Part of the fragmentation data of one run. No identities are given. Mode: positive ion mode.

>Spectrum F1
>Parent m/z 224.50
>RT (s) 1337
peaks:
peak(67.0545, 0.383)
peak(79.0544, 0.366)
peak(81.0696, 0.411)
peak(93.0695, 0.777)
peak(107.0857, 0.482)
peak(121.1013, 0.367)
peak(149.0229, 0.678)
peak(149.0970, 0.437)
peak(163.1487, 0.745)
peak(205.1600, 1.000)
END

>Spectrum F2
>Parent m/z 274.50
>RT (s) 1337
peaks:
peak(67.0547, 0.118)
peak(81.0704, 0.150)
peak(95.0857, 0.176)
peak(135.1149, 0.078)
peak(149.0223, 1.000)
peak(150.0252, 0.095)
peak(245.2254, 0.085)
peak(263.2346, 0.091)
peak(270.2784, 0.356)
peak(271.2809, 0.081)
END

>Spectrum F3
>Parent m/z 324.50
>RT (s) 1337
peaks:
peak(95.0869, 0.183)
peak(185.1168, 0.225)
peak(241.1784, 0.234)
peak(263.2328, 0.185)
peak(281.2458, 1.000)
peak(282.2482, 0.240)
peak(312.3630, 0.431)
peak(313.2739, 0.830)
peak(314.2747, 0.182)
peak(315.2551, 0.190)
END

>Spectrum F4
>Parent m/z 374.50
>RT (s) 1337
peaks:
peak(135.1169, 0.262)
peak(149.0238, 0.364)
peak(247.2417, 0.393)
peak(265.2518, 0.721)
peak(339.2885, 1.000)
peak(343.2668, 0.290)
peak(357.2988, 0.824)
peak(363.3223, 0.450)
peak(369.3474, 0.530)
peak(372.3463, 0.332)
END

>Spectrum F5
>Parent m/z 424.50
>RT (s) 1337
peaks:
peak(171.1362, 0.478)
peak(387.3245, 0.490)
peak(389.3384, 0.406)
peak(391.3286, 0.356)
peak(403.3547, 0.675)
peak(405.3654, 1.000)
peak(411.3245, 0.589)
peak(413.3380, 0.555)
peak(415.3506, 0.433)
peak(419.3333, 0.397)
END

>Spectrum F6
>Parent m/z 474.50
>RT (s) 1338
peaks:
peak(223.1683, 0.431)
peak(403.3557, 0.389)
peak(415.3548, 1.000)
peak(416.3593, 0.344)
peak(421.3645, 0.348)
peak(431.3490, 0.313)
peak(433.3651, 0.928)
peak(434.3693, 0.402)
peak(447.3475, 0.347)
peak(469.3845, 0.583)
END

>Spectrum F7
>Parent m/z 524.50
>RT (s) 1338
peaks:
peak(391.3559, 0.343)
peak(467.3873, 0.305)
peak(485.3957, 0.352)
peak(501.3900, 0.704)
peak(503.4044, 0.963)
peak(504.4103, 0.482)
peak(507.3413, 0.339)
peak(519.4009, 0.337)
peak(521.4140, 1.000)
peak(522.4185, 0.680)
END

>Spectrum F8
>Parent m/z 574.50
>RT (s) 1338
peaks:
peak(279.2314, 0.308)
peak(503.4077, 0.231)
peak(521.4192, 0.479)
peak(553.3864, 0.386)
peak(557.3616, 0.325)
peak(559.4673, 0.655)
peak(560.4728, 0.252)
peak(561.4136, 1.000)
peak(562.4263, 0.542)
peak(563.4240, 0.503)
END

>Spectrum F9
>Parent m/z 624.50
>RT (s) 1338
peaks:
peak(601.4825, 0.339)
peak(605.4269, 0.348)
peak(606.4508, 0.338)
peak(607.4457, 0.451)
peak(609.4489, 1.000)
peak(615.4396, 0.458)
peak(617.4538, 0.760)
peak(618.4612, 0.314)
peak(619.4761, 0.752)
peak(621.4806, 0.411)
END

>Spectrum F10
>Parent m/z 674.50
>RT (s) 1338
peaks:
peak(307.2616, 0.501)
peak(650.4683, 0.700)
peak(651.4612, 1.000)
peak(652.4581, 0.458)
peak(653.4395, 0.390)
peak(655.4362, 0.469)
peak(663.4622, 0.636)
peak(665.4342, 0.415)
peak(671.4116, 0.692)
peak(672.5253, 0.529)
END

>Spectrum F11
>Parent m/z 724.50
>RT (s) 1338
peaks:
peak(184.0717, 1.000)
peak(701.5493, 0.253)
peak(703.5710, 0.765)
peak(704.5740, 0.382)
peak(705.5270, 0.228)
peak(715.4350, 0.417)
peak(716.5492, 0.379)
peak(717.4604, 0.171)
peak(717.5535, 0.192)
peak(721.5080, 0.213)
END

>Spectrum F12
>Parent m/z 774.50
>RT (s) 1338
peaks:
peak(184.0712, 0.357)
peak(185.0749, 0.106)
peak(737.4507, 0.097)
peak(756.5460, 0.063)
peak(758.5640, 1.000)
peak(759.5683, 0.663)
peak(760.5760, 0.457)
peak(761.5820, 0.204)
peak(762.5850, 0.067)
peak(770.5239, 0.063)
END

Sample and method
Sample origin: Homo sapiens
Acquired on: TripleTOF 5600+
Study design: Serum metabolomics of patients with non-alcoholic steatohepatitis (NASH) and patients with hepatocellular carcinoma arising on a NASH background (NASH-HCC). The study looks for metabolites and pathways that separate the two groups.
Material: serum
Clinical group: NASH without carcinoma
Method: SWATH positive mode
Study: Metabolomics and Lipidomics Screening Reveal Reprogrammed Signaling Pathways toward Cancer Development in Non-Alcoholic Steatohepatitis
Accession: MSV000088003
